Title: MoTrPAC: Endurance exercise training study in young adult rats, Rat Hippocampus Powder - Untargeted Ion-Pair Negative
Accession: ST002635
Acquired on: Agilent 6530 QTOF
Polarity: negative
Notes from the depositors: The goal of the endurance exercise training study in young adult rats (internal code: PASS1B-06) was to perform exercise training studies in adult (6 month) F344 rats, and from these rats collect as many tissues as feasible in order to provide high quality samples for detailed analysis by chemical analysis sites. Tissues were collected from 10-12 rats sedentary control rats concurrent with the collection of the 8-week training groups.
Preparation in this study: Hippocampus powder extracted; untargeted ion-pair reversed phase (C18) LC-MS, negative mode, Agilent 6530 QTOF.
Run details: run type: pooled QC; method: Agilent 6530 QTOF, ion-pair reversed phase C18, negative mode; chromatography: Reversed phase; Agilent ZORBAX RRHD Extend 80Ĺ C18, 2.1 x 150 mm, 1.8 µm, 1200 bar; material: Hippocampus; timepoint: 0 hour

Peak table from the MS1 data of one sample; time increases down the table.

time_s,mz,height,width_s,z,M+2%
766,661.041,1.1e3,19,-,-
766,745.027,9.3e2,12,-,-
766,525.022,8.9e2,17,-,-
766,726.023,8.8e2,6,-,-
767,621.027,1.3e3,9,-,-
767,637.030,1.1e3,18,-,-
767,553.033,1.0e3,11,-,-
767,595.034,9.6e2,12,-,-
768,631.029,9.6e2,13,-,-
768,517.020,9.2e2,10,-,-
768,605.054,9.0e2,10,-,-
769,741.032,1.7e3,8,-,-
769,645.029,1.4e3,23,-,-
769,749.060,9.3e2,10,-,-
769,549.012,8.8e2,10,-,-
769,547.035,8.8e2,15,-,-
770,425.338,1.7e3,7,-,-
770,649.019,1.3e3,9,-,-
770,591.047,1.2e3,7,-,-
770,651.032,1.0e3,8,-,-
770,474.234,9.8e2,6,-,-
770,687.017,9.0e2,10,-,-
771,663.023,1.6e3,14,-,-
771,643.039,1.4e3,19,-,-
771,505.006,1.3e3,19,-,-
771,629.023,1.2e3,15,-,-
771,689.035,1.2e3,16,-,-
771,115.920,1.2e3,30,-,-
771,625.037,1.0e3,10,-,-
771,519.032,9.5e2,11,-,-
771,755.041,9.4e2,10,-,-
771,767.035,9.2e2,21,-,-
771,507.376,8.8e2,7,-,-
772,619.031,1.4e3,11,-,-
772,431.287,1.0e3,7,-,-
772,813.025,9.1e2,10,-,-
773,613.029,1.3e3,23,-,-
773,501.030,1.1e3,37,-,-
773,533.025,9.6e2,8,-,-
773,853.043,8.7e2,10,-,-
774,305.023,1.2e3,7,-,-
774,731.043,1.2e3,14,-,-
774,703.033,1.1e3,17,-,-
774,759.030,9.9e2,16,-,-
774,161.913,9.5e2,13,-,-
775,681.025,1.2e3,8,-,-
775,665.031,1.0e3,9,-,-
775,628.027,8.8e2,9,-,-
776,513.033,9.1e2,11,-,-
777,679.040,1.5e3,18,-,-
777,607.030,1.5e3,33,-,-
777,597.022,1.4e3,8,-,-
777,837.047,9.8e2,10,-,-
777,515.029,8.9e2,10,-,-
778,401.338,1.6e3,6,-,-
778,505.014,1.5e3,12,-,-
778,735.039,1.4e3,15,-,-
778,545.032,1.4e3,22,-,-
778,663.034,1.4e3,7,-,-
778,729.040,1.2e3,16,-,-
778,743.044,1.2e3,16,-,-
778,815.034,1.1e3,21,-,-
778,775.042,1.0e3,10,-,-
778,617.039,9.5e2,14,-,-
779,472.005,2.1e3,7,-,-
779,387.026,1.9e3,37,-,-
779,691.038,1.6e3,7,-,-
779,791.037,1.2e3,11,-,-
779,533.040,1.1e3,12,-,-
779,696.037,1.1e3,8,-,-
780,558.328,2.3e3,6,1,-
780,647.028,1.7e3,21,-,-
780,563.022,1.6e3,33,-,-
780,577.036,1.6e3,25,-,-
780,639.035,1.6e3,11,-,-
780,683.036,1.4e3,13,-,-
780,749.056,1.4e3,8,-,-
780,713.031,1.3e3,8,-,-
780,624.039,1.3e3,12,-,-
781,555.354,1.9e3,4,-,-
781,428.276,1.8e3,8,-,-
781,595.022,1.5e3,10,-,-
781,699.026,1.5e3,8,-,-
781,731.035,1.5e3,21,-,-
781,753.045,1.4e3,17,-,-
781,569.026,1.3e3,8,-,-
781,899.028,1.0e3,10,-,-
781,825.046,1.0e3,12,-,-
781,499.028,1.0e3,6,-,-
782,685.033,1.6e3,19,-,-
782,667.032,1.5e3,10,-,-
782,799.052,1.4e3,8,-,-
782,621.042,1.4e3,13,-,-
782,845.043,1.1e3,11,-,-
783,725.026,1.3e3,9,-,-
783,875.030,9.0e2,10,-,-
784,581.034,1.6e3,5,-,-
784,895.065,9.2e2,6,-,-
785,687.035,1.6e3,10,-,-
785,865.039,1.3e3,12,-,-
786,783.046,2.1e3,16,-,-
786,401.338,1.9e3,5,-,-
786,699.041,1.4e3,13,-,-
786,596.002,1.2e3,7,-,-
786,143.107,1.1e3,6,-,-
786,557.017,1.0e3,7,-,-
786,873.054,1.0e3,10,-,-
786,804.039,9.3e2,7,-,-
787,467.300,2.2e3,6,-,-
787,496.273,1.6e3,6,-,-
787,555.022,1.5e3,9,-,-
787,385.271,1.5e3,4,-,-
787,775.030,1.5e3,11,-,-
787,535.013,1.1e3,11,-,-
787,474.980,1.1e3,9,-,-
787,692.034,9.4e2,8,-,-
787,542.332,9.3e2,5,-,-
788,661.042,2.1e3,10,-,-
788,405.265,9.9e2,7,-,-
789,693.045,2.3e3,10,-,-
789,745.040,2.3e3,20,-,-
789,723.037,2.3e3,15,-,-
789,583.036,1.7e3,26,-,-
789,601.036,1.6e3,25,-,-
789,717.036,1.6e3,9,-,-
789,635.040,1.4e3,24,-,-
789,407.281,1.2e3,10,-,-
789,871.036,1.2e3,13,-,-
789,800.021,1.1e3,9,-,-
789,674.036,1.1e3,18,-,-
789,883.046,1.1e3,13,-,-
789,694.037,1.1e3,8,-,-
789,632.050,1.0e3,8,-,-
789,610.032,9.6e2,24,-,-
789,989.052,9.4e2,11,-,-
789,305.023,8.9e2,15,-,-
790,375.179,3.7e3,5,-,-
790,703.040,2.2e3,13,1,-
790,763.032,2.0e3,14,-,-
790,571.028,1.5e3,24,-,-
790,589.035,1.3e3,10,-,-
790,887.055,1.3e3,13,-,-
790,519.028,1.2e3,14,-,-
790,582.037,1.0e3,12,-,-
790,929.054,9.8e2,10,-,-
790,525.018,9.5e2,10,-,-
790,824.040,9.2e2,10,-,-
790,921.057,8.7e2,9,-,-
790,639.038,1.8e3,5,-,-
790,733.041,1.8e3,18,-,-
790,837.035,1.7e3,14,-,-
790,460.156,1.7e3,3,-,-
790,457.182,1.6e3,5,-,-
790,603.037,1.5e3,14,-,-
790,549.020,1.5e3,36,-,-
790,463.131,1.4e3,5,-,-
790,923.057,1.3e3,38,-,-
790,543.028,1.2e3,18,-,-
790,736.047,8.9e2,8,-,-
791,623.042,1.7e3,27,-,-
791,573.028,1.5e3,19,-,-
791,555.014,1.5e3,8,-,-
791,537.027,1.4e3,11,-,-
791,473.007,1.4e3,14,-,-
791,377.190,1.2e3,27,-,-
791,642.031,1.1e3,11,-,-
791,708.036,1.1e3,18,-,-
791,927.040,9.6e2,6,-,-
791,487.019,8.8e2,10,-,-
792,631.025,2.2e3,46,-,-
792,643.034,1.9e3,17,-,-
792,609.034,1.8e3,7,-,-
792,567.026,1.6e3,11,-,-
792,678.036,1.5e3,11,-,-
792,575.031,1.4e3,20,-,-
792,911.037,1.2e3,20,-,-
792,602.035,1.2e3,10,-,-
792,706.031,1.2e3,12,-,-
792,718.031,1.2e3,11,-,-
792,738.038,9.8e2,4,-,-
793,553.024,1.3e3,40,-,-
793,648.026,1.2e3,15,-,-
793,710.040,1.1e3,9,-,-
793,455.013,1.1e3,13,-,-
793,971.042,9.1e2,13,-,-
794,569.024,2.5e3,25,-,-
794,653.032,2.0e3,44,-,-
794,605.024,1.8e3,13,-,-
794,511.304,1.1e3,6,-,-
794,959.050,1.1e3,6,-,-
794,832.036,9.9e2,9,-,-
795,681.039,2.0e3,6,-,-
795,623.027,1.8e3,8,-,-
795,859.048,1.6e3,14,-,-
795,875.061,1.4e3,13,-,-
795,658.037,1.3e3,15,-,-
795,901.047,1.3e3,6,-,-
795,925.057,1.2e3,20,-,-
795,913.040,1.1e3,12,-,-
795,955.061,9.8e2,14,-,-
